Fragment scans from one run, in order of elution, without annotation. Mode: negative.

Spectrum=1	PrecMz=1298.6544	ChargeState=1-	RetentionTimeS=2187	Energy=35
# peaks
1284.1064 [999] 887.5204 [899] 1108.3423 [893] 1281.7393 [866] 860.7080 [844]
885.3706 [677] 1280.7063 [677] 914.5801 [588] 1116.6465 [556] 808.0158 [510]
543.3553 [365] 1166.5280 [356] 1267.7952 [280] 737.8590 [231] 1022.6622 [226]
1254.5636 [192] 1169.8214 [183] 790.6534 [155]

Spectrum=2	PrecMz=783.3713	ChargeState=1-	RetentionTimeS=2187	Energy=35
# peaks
415.3658 [999] 526.3208 [765] 481.3522 [452] 765.3386 [390] 469.3082 [265]
708.4088 [216] 664.5343 [195] 544.2737 [78] 413.3168 [64] 547.3516 [39]
739.3902 [35] 397.1604 [34] 613.3608 [34] 721.3395 [33] 595.2917 [31]

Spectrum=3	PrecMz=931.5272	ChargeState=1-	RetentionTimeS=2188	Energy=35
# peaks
887.6024 [999] 888.5497 [487] 830.5699 [103] 831.5913 [50] 588.4391 [41]

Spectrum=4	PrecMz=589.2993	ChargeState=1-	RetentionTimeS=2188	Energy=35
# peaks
280.2329 [999] 408.2730 [532] 405.2346 [505] 380.3834 [242] 361.2635 [219]
545.3641 [212] 262.2523 [171] 572.3533 [120] 365.3480 [113] 180.0841 [107]
325.3538 [91] 291.2182 [60] 364.4330 [53] 224.1742 [51] 571.2520 [48]
281.2322 [46] 234.1673 [35] 183.0982 [34] 528.4532 [32]

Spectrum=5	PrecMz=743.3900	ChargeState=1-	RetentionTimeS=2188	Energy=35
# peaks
546.3666 [999] 724.4595 [757] 613.4721 [668] 545.4068 [575] 725.5123 [432]
547.3627 [307] 614.3992 [270] 612.4567 [234] 595.4011 [221] 544.4042 [143]
417.2957 [112] 596.4221 [102] 594.4205 [101] 416.3594 [97] 398.2816 [87]
611.4370 [80] 528.4196 [80] 341.2914 [79] 399.2917 [79] 415.3412 [79]
471.3691 [74] 470.3326 [69] 342.3346 [54] 340.2805 [49] 527.4153 [48]
400.3160 [47] 469.2002 [45] 593.4633 [41] 397.3591 [37] 529.3994 [37]
418.2640 [32]

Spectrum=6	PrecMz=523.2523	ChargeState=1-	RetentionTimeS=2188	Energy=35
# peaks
166.9772 [999] 505.2820 [498] 242.0941 [321] 280.2693 [74] 378.3807 [73]
355.3369 [70] 337.1998 [62] 325.2515 [53] 224.2650 [53] 377.2366 [51]
477.2280 [51] 462.2764 [49] 479.4931 [48] 209.0253 [48] 461.4779 [44]
206.0986 [32]

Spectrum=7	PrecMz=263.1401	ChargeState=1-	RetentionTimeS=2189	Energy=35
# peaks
147.0212 [999] 114.9798 [939] 163.9973 [819] 219.2041 [617] 102.8934 [66]

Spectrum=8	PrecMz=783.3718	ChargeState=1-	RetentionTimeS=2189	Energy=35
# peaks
415.2868 [999] 526.3481 [727] 481.3388 [430] 765.3481 [381] 469.3744 [232]
708.3710 [210] 664.4388 [149] 544.3806 [67] 413.1927 [41] 340.2090 [36]
739.5004 [33] 652.3997 [33]

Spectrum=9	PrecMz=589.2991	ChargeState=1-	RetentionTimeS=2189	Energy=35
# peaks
280.1421 [999] 408.3622 [450] 405.2916 [424] 545.2900 [411] 361.2843 [229]
380.3638 [206] 572.2291 [156] 262.1741 [141] 365.3751 [113] 180.0748 [110]
224.1718 [81] 364.3411 [58] 325.3177 [50] 291.2620 [48] 501.3997 [40]

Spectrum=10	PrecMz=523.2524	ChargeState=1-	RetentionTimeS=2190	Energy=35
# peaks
166.9805 [999] 505.3109 [509] 242.0832 [354] 479.1953 [130] 224.1704 [102]
462.2417 [96] 280.1675 [66] 378.3105 [62] 337.2037 [61] 325.2776 [58]
209.1594 [56] 477.4080 [56] 355.2872 [51] 206.1090 [51] 377.3613 [40]
268.1503 [33]

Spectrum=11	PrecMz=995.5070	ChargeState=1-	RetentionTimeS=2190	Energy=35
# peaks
977.4528 [999] 978.4686 [283] 947.5277 [279] 965.5419 [234] 880.5216 [185]
959.4938 [129] 863.4958 [63] 850.6515 [62] 960.4873 [53] 929.4882 [43]
951.5477 [42] 819.5509 [40] 948.5883 [40] 862.5602 [35]

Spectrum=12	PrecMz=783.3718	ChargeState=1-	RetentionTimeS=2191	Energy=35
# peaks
415.2904 [999] 526.3440 [672] 481.3504 [432] 765.3887 [366] 469.3202 [276]
708.3911 [162] 664.5077 [156] 544.4633 [94] 595.4443 [36] 547.4459 [30]

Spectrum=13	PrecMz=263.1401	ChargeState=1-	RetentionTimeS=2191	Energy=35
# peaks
146.9599 [999] 114.9712 [867] 164.0902 [733] 219.2129 [463] 103.0121 [59]

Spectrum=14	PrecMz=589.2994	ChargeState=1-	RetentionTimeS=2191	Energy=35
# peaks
280.1713 [999] 545.4130 [639] 408.3541 [500] 405.2476 [490] 361.2328 [257]
380.2569 [245] 262.2893 [199] 365.3581 [175] 572.5054 [123] 501.3940 [77]
179.9755 [73] 325.2339 [68] 571.7717 [59] 224.1036 [57] 291.1425 [52]
364.3210 [46] 183.0323 [39] 207.2258 [36] 528.3854 [35] 281.3369 [34]

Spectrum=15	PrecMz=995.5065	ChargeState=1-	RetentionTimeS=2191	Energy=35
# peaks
977.4990 [999] 947.5439 [306] 978.5935 [287] 965.5017 [244] 880.6135 [179]
959.4839 [130] 850.5317 [75] 960.5266 [69] 863.4674 [59] 929.3835 [55]
948.5137 [46] 621.5169 [41] 951.6260 [41]

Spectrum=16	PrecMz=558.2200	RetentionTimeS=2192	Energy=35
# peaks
514.2769 [999] 513.3015 [878] 470.3440 [137]

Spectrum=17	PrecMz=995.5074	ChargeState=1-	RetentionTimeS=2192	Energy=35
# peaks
977.4657 [999] 947.5310 [273] 978.5492 [254] 965.5291 [221] 880.5184 [196]
959.4342 [114] 850.5057 [69] 960.5253 [63] 863.4869 [63] 929.5312 [53]
948.5636 [51] 951.5038 [33]

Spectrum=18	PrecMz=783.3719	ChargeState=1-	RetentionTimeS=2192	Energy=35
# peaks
415.2936 [999] 526.2958 [655] 481.2707 [393] 765.2680 [326] 527.2939 [263]
416.2354 [254] 469.3572 [229] 766.4687 [220] 482.3536 [150] 708.3281 [138]
664.4217 [110] 709.3995 [94] 470.3340 [83] 544.4244 [56] 665.4224 [53]
413.2981 [35]

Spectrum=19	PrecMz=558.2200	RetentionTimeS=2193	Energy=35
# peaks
514.3244 [999] 513.5110 [374] 470.3349 [159]

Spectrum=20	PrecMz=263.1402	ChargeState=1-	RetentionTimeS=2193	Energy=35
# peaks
146.9458 [999] 114.9674 [908] 164.0247 [734] 219.1912 [455] 103.0172 [55]

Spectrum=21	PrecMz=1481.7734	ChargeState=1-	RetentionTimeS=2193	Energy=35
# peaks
1335.7839 [999] 1181.4424 [924] 1384.4771 [837] 1451.2268 [587] 1166.3406 [553]
1254.6426 [531] 827.3094 [517] 1283.2611 [417] 1452.0247 [311] 1104.7946 [310]
540.4755 [305] 1051.2118 [208] 1464.7662 [187] 1189.7808 [186] 1210.6740 [161]
1436.6035 [121]

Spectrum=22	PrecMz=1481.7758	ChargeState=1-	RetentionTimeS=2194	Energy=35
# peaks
1237.6465 [999] 1349.9613 [462] 1254.5323 [430] 1383.6924 [416] 1059.6028 [407]
1326.5939 [358] 713.6926 [271] 1462.5477 [221] 1365.7349 [208]

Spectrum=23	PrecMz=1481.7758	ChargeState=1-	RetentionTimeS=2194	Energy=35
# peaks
1438.6538 [999] 1336.2506 [399] 1269.0939 [288] 1384.5612 [136] 1337.1406 [117]
1255.4276 [111] 1436.2308 [111] 1225.9836 [108] 1464.5173 [87] 1322.6327 [87]
1421.8412 [77] 1449.5411 [71] 1160.6997 [35]

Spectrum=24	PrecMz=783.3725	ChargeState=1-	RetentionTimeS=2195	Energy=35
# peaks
415.2797 [999] 526.3226 [719] 481.3564 [335] 765.4218 [288] 766.3458 [244]
416.3452 [242] 527.4153 [241] 469.3856 [223] 708.4603 [196] 482.3256 [130]
664.5024 [107] 764.7135 [88] 709.4892 [83] 470.3522 [67] 544.2979 [54]
665.5292 [44] 568.2905 [39] 413.3201 [32]

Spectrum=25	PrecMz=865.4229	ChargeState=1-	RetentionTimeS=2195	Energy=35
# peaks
847.4206 [999] 719.4233 [188] 639.4752 [40]

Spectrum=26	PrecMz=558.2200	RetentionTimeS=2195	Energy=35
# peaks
514.2859 [999] 513.3255 [669] 470.3361 [199]

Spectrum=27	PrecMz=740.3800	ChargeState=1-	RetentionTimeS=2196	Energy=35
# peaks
544.3549 [999] 611.3908 [689] 722.3815 [577] 593.3906 [267] 415.3541 [161]
469.3939 [122] 526.4290 [118] 340.2805 [109] 397.3896 [94] 398.3735 [51]

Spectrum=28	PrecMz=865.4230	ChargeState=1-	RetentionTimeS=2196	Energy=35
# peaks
847.4238 [999] 719.4785 [189] 639.5618 [33]

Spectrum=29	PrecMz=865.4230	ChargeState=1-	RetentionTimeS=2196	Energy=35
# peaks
847.5029 [999] 848.3900 [419] 719.4955 [163] 720.5338 [90] 639.4941 [34]

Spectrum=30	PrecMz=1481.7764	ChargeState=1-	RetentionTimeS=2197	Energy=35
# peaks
1423.7953 [999] 1453.7308 [739] 1437.7084 [473] 1189.5876 [439] 1463.0980 [322]
1452.1376 [291] 1254.2366 [246] 1450.6998 [245] 1173.4268 [225] 1165.7097 [184]
1365.8760 [144] 1296.7246 [123]

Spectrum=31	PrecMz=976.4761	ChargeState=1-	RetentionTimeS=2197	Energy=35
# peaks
958.4797 [999] 959.5203 [446] 941.4754 [395] 928.4905 [293] 946.5649 [241]
560.3653 [185] 762.5588 [150] 861.4886 [138] 934.5090 [135] 911.4876 [97]
940.4715 [87] 630.4301 [80] 914.5777 [79] 923.6155 [48] 929.5385 [47]
893.5803 [46] 910.5178 [43]

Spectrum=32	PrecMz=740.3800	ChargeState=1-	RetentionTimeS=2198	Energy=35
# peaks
544.3646 [999] 611.3990 [650] 722.4005 [600] 593.3547 [232] 415.3615 [195]
469.3952 [135] 397.2780 [94] 340.3677 [77] 526.3733 [75] 398.2322 [49]
549.5082 [34]

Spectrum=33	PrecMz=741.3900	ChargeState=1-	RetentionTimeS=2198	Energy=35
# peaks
544.3460 [999] 611.4271 [597] 722.4235 [473] 545.3636 [300] 723.4909 [279]
612.4860 [260] 593.3775 [245] 415.3140 [181] 526.3080 [111] 469.3236 [111]
397.3633 [100] 594.4446 [97] 340.3326 [80] 398.2565 [65] 416.3098 [62]
470.3685 [38] 341.2377 [36] 527.3357 [35]

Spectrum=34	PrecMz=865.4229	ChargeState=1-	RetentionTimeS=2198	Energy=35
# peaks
847.3910 [999] 719.5285 [186] 639.5402 [35]

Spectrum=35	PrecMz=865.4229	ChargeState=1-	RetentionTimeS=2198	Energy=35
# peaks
847.4579 [999] 848.4156 [416] 719.4786 [141] 720.4650 [78] 639.5176 [38]

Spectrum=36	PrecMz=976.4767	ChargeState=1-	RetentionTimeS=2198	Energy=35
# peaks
958.5250 [999] 959.4581 [477] 941.5339 [402] 928.4772 [340] 560.4691 [234]
946.6320 [231] 861.6058 [156] 762.5598 [148] 934.4836 [128] 940.7233 [118]
914.5543 [98] 911.4992 [94] 630.4781 [93] 957.8495 [75] 910.4393 [59]
893.4451 [54] 923.5282 [52] 929.5307 [48] 916.5113 [41] 543.4401 [30]

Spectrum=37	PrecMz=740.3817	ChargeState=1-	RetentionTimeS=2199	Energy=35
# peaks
544.3532 [999] 611.5004 [617] 722.4094 [565] 593.4461 [254] 415.3371 [203]
469.2687 [147] 397.2924 [136] 340.3330 [110] 526.4280 [84] 398.3538 [50]
549.4566 [33]

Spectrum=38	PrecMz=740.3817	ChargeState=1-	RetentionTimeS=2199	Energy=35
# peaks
544.3928 [999] 611.4438 [583] 722.4088 [503] 723.5176 [236] 545.4099 [212]
593.3716 [198] 612.4560 [180] 415.3517 [166] 469.3332 [105] 526.3032 [94]
340.2728 [84] 594.3746 [82] 397.4227 [77] 398.2974 [56] 416.4540 [41]

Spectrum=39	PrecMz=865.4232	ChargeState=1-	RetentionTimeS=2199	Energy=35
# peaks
847.4408 [999] 848.4011 [386] 719.4727 [143] 720.4916 [59] 639.5319 [33]

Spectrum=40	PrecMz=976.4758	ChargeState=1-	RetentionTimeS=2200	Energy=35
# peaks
958.5019 [999] 959.5408 [418] 928.4745 [380] 941.5336 [352] 946.6086 [253]
560.4070 [213] 762.4875 [182] 861.5432 [167] 934.5679 [133] 940.6810 [100]
630.2802 [99] 914.5040 [99] 911.5219 [82] 957.8798 [76] 910.6633 [60]
916.5190 [47] 929.4817 [46] 893.5341 [44] 923.5876 [43] 543.3586 [34]

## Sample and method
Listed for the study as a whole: food metagenome, blank sample
Instrument: LTQ-FT (Thermo Fisher Scientific)
Run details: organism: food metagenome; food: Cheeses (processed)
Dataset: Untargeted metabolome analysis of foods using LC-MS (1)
